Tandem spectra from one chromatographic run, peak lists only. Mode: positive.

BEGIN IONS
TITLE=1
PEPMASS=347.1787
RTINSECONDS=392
289.1536 999
233.0866 342
233.1188 338
261.0035 297
261.1418 265
107.0839 260
301.2291 260
345.1849 246
259.1039 237
249.9305 228
331.2605 228
329.2594 224
169.1135 214
262.1011 214
145.1095 205
177.1263 205
219.0462 205
272.1326 205
304.2627 205
345.1773 196
109.1003 192
167.0673 192
277.1030 192
301.0426 192
173.0967 187
286.0870 187
333.7820 187
241.9806 182
END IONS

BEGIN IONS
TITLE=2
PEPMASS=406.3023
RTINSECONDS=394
122.0652 999
153.8887 743
135.1150 717
149.0875 666
148.1155 653
191.1516 628
317.2355 628
240.1789 615
147.1304 602
164.9056 602
262.1744 602
290.1917 602
174.9898 589
258.0823 589
243.9288 576
318.9118 576
344.2772 576
121.0995 564
404.2011 564
169.0617 525
205.0809 525
376.9814 525
250.1853 512
342.2638 512
346.2891 512
361.1414 512
221.0981 500
293.1830 500
END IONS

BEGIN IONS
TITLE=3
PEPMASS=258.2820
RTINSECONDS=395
171.1023 999
256.2088 709
172.1107 497
184.1100 468
256.3013 328
196.0699 290
105.0688 265
198.9285 241
121.0996 227
197.0633 227
189.0766 222
199.9093 222
200.9237 217
148.0492 212
218.1898 212
109.0618 208
200.0560 203
97.9888 193
214.1486 188
234.9452 183
158.9917 179
160.1079 179
212.0190 179
151.0428 159
119.0864 154
125.0651 154
154.9422 154
187.1497 154
END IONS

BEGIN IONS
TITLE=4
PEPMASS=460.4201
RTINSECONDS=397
242.2846 999
243.2901 531
134.9834 425
236.1494 418
252.1488 383
360.1818 383
342.2605 361
147.9864 354
163.0580 347
347.2531 347
395.7631 333
169.0886 319
287.2026 319
403.2899 319
419.2480 319
95.0831 312
234.8787 312
389.2491 312
420.2435 312
122.0983 305
181.1220 305
183.0611 305
401.1862 305
220.1347 298
231.0844 298
135.0481 290
179.1054 290
316.9887 290
END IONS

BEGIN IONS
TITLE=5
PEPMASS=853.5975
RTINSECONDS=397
853.5961 999
646.8476 766
242.2751 684
133.0847 629
279.1180 602
323.2167 602
459.2880 602
575.7509 561
809.0006 547
269.1336 533
350.2340 533
699.7363 520
317.1695 506
262.1529 493
480.3390 493
587.1539 493
686.9438 479
392.3337 465
553.1494 465
141.9242 451
770.8251 451
753.7793 410
775.0803 410
451.3040 397
599.5504 397
711.4200 397
756.6946 397
643.3495 383
END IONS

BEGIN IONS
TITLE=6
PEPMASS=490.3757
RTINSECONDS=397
104.1059 999
490.3732 771
236.1524 389
419.1508 389
233.1190 382
428.8595 382
347.8988 362
242.2812 329
403.1513 329
420.1660 322
270.1239 315
107.8784 309
321.1982 302
360.8506 302
383.1721 302
132.0997 288
207.1441 288
346.1940 288
406.7466 288
276.1763 282
277.9521 282
330.2138 282
431.2782 282
244.9840 275
319.2180 275
362.2206 275
363.2065 275
126.0197 268
END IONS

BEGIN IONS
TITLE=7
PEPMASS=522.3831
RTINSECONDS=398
236.1469 999
522.3773 855
242.2866 755
184.0733 618
223.0945 489
456.0432 417
174.8425 395
229.1038 395
339.9849 395
504.3779 395
230.1232 381
295.1905 374
391.2406 367
433.2786 367
454.1623 367
118.0528 359
95.0113 331
275.1287 331
291.1726 331
265.2426 323
319.2320 323
368.1996 316
514.8029 316
307.2244 309
435.3548 309
451.2277 309
185.0808 302
428.2372 302
END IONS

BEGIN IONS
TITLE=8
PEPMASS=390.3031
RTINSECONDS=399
149.0283 999
285.8648 723
360.8616 670
388.2675 644
241.0743 631
207.9123 618
329.1843 618
334.3967 605
161.0992 578
253.1344 565
127.0719 552
140.0689 552
201.0309 539
175.9812 526
225.0488 526
376.8385 513
206.7774 500
329.8844 486
282.0748 473
215.0554 460
256.9326 460
303.2255 447
315.1554 447
334.8590 447
195.9835 421
293.0535 408
339.1595 408
282.8777 394
END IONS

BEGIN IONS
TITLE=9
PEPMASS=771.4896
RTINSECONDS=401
771.4830 999
423.2517 300
452.3361 294
554.3060 294
256.1709 278
494.8283 261
353.1677 233
404.2736 233
104.1082 228
399.1794 228
601.6866 228
755.2552 228
547.1645 222
457.2640 216
405.1865 211
423.0675 211
696.4915 211
105.8640 205
399.2231 205
405.1584 205
504.3750 205
323.0699 200
253.1472 194
391.2424 194
377.1828 189
450.8473 189
769.3998 189
314.8413 183
END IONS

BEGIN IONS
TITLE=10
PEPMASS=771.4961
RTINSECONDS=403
771.4971 999
446.2842 381
375.1445 196
591.4584 189
365.3141 182
504.3078 182
564.6581 174
656.2763 167
193.1243 164
544.6113 164
536.2092 160
613.1647 156
375.2563 153
319.1858 149
327.2005 149
333.1387 149
688.6398 142
104.1082 138
301.2119 138
479.2357 138
509.2633 138
466.1506 134
558.9922 134
367.6879 131
445.2609 131
447.2959 131
484.0274 131
303.2048 127
END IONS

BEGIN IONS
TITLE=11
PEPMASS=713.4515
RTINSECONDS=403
713.4419 999
403.6975 309
521.1991 272
179.0627 256
423.1616 251
439.1046 251
291.1251 246
317.2154 246
602.2628 246
364.1777 241
571.3417 241
626.8826 220
504.3467 214
104.1062 209
324.1655 209
421.2028 209
406.2729 204
345.2051 199
438.2417 199
301.2120 194
596.7318 194
333.1392 178
413.2583 178
449.1290 178
216.9306 173
317.0701 173
356.8954 173
404.2776 173
END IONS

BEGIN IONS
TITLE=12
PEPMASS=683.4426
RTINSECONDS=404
683.4327 999
328.1301 145
591.3763 127
291.2270 119
361.2325 119
611.3821 116
249.0410 114
325.1338 111
420.1903 109
435.1726 106
468.1338 106
481.2728 106
539.1861 106
243.2021 104
643.3543 104
105.1077 101
427.2411 101
567.1439 101
597.1597 101
679.3906 101
251.0805 98
509.2859 96
107.9672 93
357.1323 93
318.2265 91
389.2018 91
407.2082 91
523.3369 91
END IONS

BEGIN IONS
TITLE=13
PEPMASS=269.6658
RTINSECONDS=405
98.9855 999
175.1480 539
251.0710 529
131.0331 509
121.1106 500
119.0865 470
133.1008 470
129.0676 441
180.9586 441
174.9821 421
219.0846 421
156.0369 401
162.9360 401
175.1269 401
167.0854 392
197.1333 392
254.2441 392
194.9986 382
155.0167 372
112.9918 362
131.0832 362
190.0499 353
235.1044 353
247.9178 353
224.9116 343
261.1387 343
225.0788 333
109.0952 323
END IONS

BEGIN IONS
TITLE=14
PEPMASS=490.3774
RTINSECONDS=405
132.1024 999
490.3781 826
419.1789 639
104.1071 633
383.1516 525
365.1552 496
300.9047 417
488.2711 417
449.2682 402
272.1492 395
140.9608 374
158.9316 374
261.1130 374
331.2453 367
85.9607 359
284.1313 359
153.1318 352
322.0297 338
115.0533 331
401.3057 323
438.1799 316
431.2285 309
277.1330 302
368.1958 302
412.2521 302
137.1354 295
332.8628 295
135.0643 288
END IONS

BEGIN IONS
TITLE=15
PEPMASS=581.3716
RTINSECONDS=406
353.2662 999
332.1875 793
104.1072 741
354.2704 659
357.2862 628
177.1633 566
513.3269 566
161.1447 536
322.7549 525
413.2060 525
133.0936 505
308.1354 505
252.9602 484
285.0174 484
282.1818 463
341.0542 463
191.0663 443
303.1562 443
367.2032 443
512.3488 443
530.2800 443
145.0639 433
175.1557 433
184.0667 433
407.1757 433
577.2556 433
123.0412 422
405.3344 422
END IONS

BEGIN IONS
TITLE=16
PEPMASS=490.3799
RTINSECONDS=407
490.3737 999
104.1061 786
421.1738 694
325.8840 555
385.1317 435
446.2986 435
313.2644 426
239.2374 416
313.1411 416
322.1473 416
345.2048 416
419.0995 416
132.0991 407
365.1504 407
419.1749 398
359.1660 389
133.0823 379
304.9748 379
406.2886 379
428.3316 379
431.2736 379
446.2691 379
456.2172 379
294.2370 370
314.8764 370
445.2816 370
181.1192 361
386.9001 361
END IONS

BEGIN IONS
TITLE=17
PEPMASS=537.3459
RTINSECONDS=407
537.3425 999
461.7647 115
428.3563 112
261.1481 103
293.1319 103
294.1892 99
377.2675 96
409.0212 96
355.1826 92
147.1135 87
168.0849 87
333.1385 87
535.3021 87
441.3550 85
453.1870 85
451.4853 83
254.2883 82
416.8796 82
151.0747 80
291.2267 78
167.1444 75
332.3435 75
355.1151 75
366.8105 75
203.1416 73
278.1575 73
370.1917 73
217.1532 71
END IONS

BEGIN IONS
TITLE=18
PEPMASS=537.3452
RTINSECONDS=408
537.3420 999
103.9659 142
533.8360 133
292.8182 128
445.2896 128
117.0922 123
155.0660 118
126.1021 116
443.1921 114
534.2836 111
104.1060 109
296.3401 109
159.1196 107
257.1493 107
344.2030 107
353.3092 107
135.0756 104
218.1513 104
370.2641 104
107.0837 102
167.1031 102
507.1357 102
177.1658 99
277.1788 99
331.1939 99
238.1319 97
265.1092 97
391.2534 97
END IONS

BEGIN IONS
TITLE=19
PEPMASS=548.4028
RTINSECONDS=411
548.4003 999
236.1488 165
312.1277 159
216.0665 153
396.1666 153
417.8148 150
293.1660 147
477.2725 147
91.0113 141
396.2260 141
188.0657 138
265.1192 138
285.1619 138
291.2220 138
530.3901 138
534.3807 138
286.3159 135
429.2795 135
140.1456 132
308.1669 132
457.2423 132
525.3372 132
533.3277 132
286.1408 129
414.2951 129
506.3253 129
545.3389 129
140.1183 126
END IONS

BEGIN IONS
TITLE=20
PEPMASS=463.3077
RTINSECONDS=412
463.3014 999
168.0804 136
150.0673 108
56.0336 83
331.6873 75
385.9105 73
184.0047 69
418.7432 66
391.7857 65
448.3636 62
235.0495 60
339.1634 60
144.0852 59
163.9946 59
181.0818 59
261.1161 57
387.2096 57
402.2631 57
251.1214 56
227.0538 55
237.1045 55
335.2345 55
337.1532 55
153.0480 54
233.1128 54
240.7964 54
349.1880 54
445.2483 54
END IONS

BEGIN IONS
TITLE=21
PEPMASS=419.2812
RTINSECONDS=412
419.2753 999
321.1396 307
221.0552 205
407.9072 172
147.1184 155
153.0849 155
279.1211 152
207.1354 147
138.0201 144
156.0890 144
335.1434 144
201.1778 138
140.1396 136
417.2636 136
417.3015 136
119.0909 130
363.1642 130
203.9169 122
175.0715 119
222.0170 119
278.2108 119
211.0928 116
238.1722 113
127.0405 111
274.8646 111
390.1997 111
294.9272 105
317.2154 105
END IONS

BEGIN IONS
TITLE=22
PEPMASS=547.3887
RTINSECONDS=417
347.6716 999
127.1525 866
279.0542 849
409.1335 849
474.2202 849
165.0921 816
236.1505 816
301.1369 816
428.8668 816
291.2402 799
265.1740 766
379.2025 749
270.3160 733
292.2395 733
392.0018 733
415.2837 733
426.1138 733
317.1900 716
443.3220 716
444.2528 716
252.1060 699
271.3186 699
297.1418 699
333.1455 699
408.2081 683
437.1041 683
461.3110 683
517.0895 683
END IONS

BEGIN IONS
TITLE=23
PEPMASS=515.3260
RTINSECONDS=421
515.3235 999
459.2870 267
233.9005 245
257.2423 241
271.3190 241
424.9854 224
393.9436 216
143.0812 199
379.2148 199
213.1509 195
330.2534 195
458.2841 195
202.0369 190
246.0629 190
335.1725 190
179.9506 186
142.1068 182
181.1139 182
278.1145 182
107.0860 178
321.1588 178
373.0465 178
104.1102 174
277.1031 174
474.2773 174
95.0889 165
215.0614 165
512.3221 165
END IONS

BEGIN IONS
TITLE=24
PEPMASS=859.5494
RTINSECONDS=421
859.5430 999
614.2198 417
673.6955 388
571.3035 359
551.2830 352
419.1750 338
681.0563 316
377.2678 309
217.0683 302
181.0871 295
329.1403 288
782.9959 288
270.3102 273
459.2707 266
271.3158 259
478.3125 259
516.2625 259
649.7764 259
809.0504 259
715.7261 244
436.3187 237
581.8221 237
801.6626 230
475.3441 223
508.3564 216
642.4105 216
856.5687 216
435.1554 201
END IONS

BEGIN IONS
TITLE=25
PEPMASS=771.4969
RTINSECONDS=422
375.2617 999
365.0591 897
585.8181 752
244.9962 694
579.5245 694
588.2292 637
769.4103 622
108.0892 608
219.1345 593
292.8696 564
592.1747 564
213.1072 550
221.1426 550
491.3453 550
243.9413 535
552.7791 535
637.9585 535
657.0258 535
767.4958 535
375.2292 521
380.1803 521
706.1259 521
333.1473 507
621.4225 507
357.1508 492
728.6264 492
387.2486 478
706.6813 478
END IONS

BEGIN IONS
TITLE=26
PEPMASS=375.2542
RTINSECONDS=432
375.2533 999
175.1507 312
156.0791 283
202.1220 273
190.0857 263
113.0279 258
183.0747 258
156.0444 253
131.0446 249
175.0112 249
280.1532 234
129.0699 229
159.0573 229
172.1216 229
174.0911 229
228.0328 229
107.0490 214
140.1115 214
222.0881 214
164.9417 205
300.0596 200
352.9286 200
171.1126 195
294.2545 195
315.1913 195
207.0297 185
263.1110 185
226.9461 180
END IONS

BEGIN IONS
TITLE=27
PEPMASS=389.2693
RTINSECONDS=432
153.0777 999
114.0649 964
331.2636 911
155.0862 859
303.2295 859
133.0664 824
138.0998 824
233.0492 824
97.0161 789
208.0275 789
279.0416 789
289.1556 789
281.0600 771
369.2280 754
387.2116 736
387.2610 736
269.1371 719
253.1189 701
349.2850 701
276.1070 666
197.0748 631
171.9781 613
256.8820 613
121.0888 596
318.1309 596
277.0934 578
219.0936 543
232.0052 543
END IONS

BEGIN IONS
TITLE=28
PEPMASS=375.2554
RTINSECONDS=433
375.2515 999
317.1506 147
149.0222 120
121.0648 118
226.1673 118
156.0818 116
268.8760 116
294.9140 109
149.0969 105
265.2105 105
289.1829 105
316.9146 105
349.0844 105
319.1921 102
154.9996 100
198.9822 100
290.8946 100
300.8636 100
320.3537 100
237.1385 98
291.0508 98
303.2019 98
325.1701 98
349.1513 98
137.0960 96
231.0967 93
253.0829 93
135.0783 91
END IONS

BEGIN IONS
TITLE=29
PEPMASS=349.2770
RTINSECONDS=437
179.1440 999
180.1448 533
123.0788 412
121.1017 283
159.0369 165
339.2254 156
45.0197 150
161.1345 150
183.1174 150
215.0729 147
247.2004 147
331.2753 141
222.1114 138
93.0734 135
127.0763 135
109.0660 132
347.2601 132
139.1141 129
185.0644 129
347.2267 129
92.8738 126
179.9772 126
255.8171 123
122.1047 117
159.1197 117
347.1927 117
165.1178 114
103.0508 111
END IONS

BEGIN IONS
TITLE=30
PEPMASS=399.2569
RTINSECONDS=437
286.3065 999
397.2924 567
107.0859 329
197.1080 309
227.1766 309
164.0658 303
170.9431 303
125.0963 290
240.9259 290
109.1013 284
119.0821 284
165.0948 284
285.3198 284
301.1668 284
104.0553 277
151.0795 277
160.0827 277
365.1541 277
121.0635 271
139.0320 264
171.0914 264
367.3519 264
382.0763 264
114.0902 258
276.2024 258
134.0667 251
174.9898 251
188.0329 245
END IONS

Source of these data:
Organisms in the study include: Acropora, Porites
Instrument: maXis
Study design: Coral holobionts on remote reef islands were sampled along transects across the interface with competing algae or other corals. Samples A to E run from coral, through the interaction zone, into the competitor. The study tests how self versus non-self interactions change the coral metabolome.
Sample: method: maXis qTOF positive mode; setting: Malden island; transect sample: C; material: coral or algae tissue disc; extract: 70% methanol
Dataset: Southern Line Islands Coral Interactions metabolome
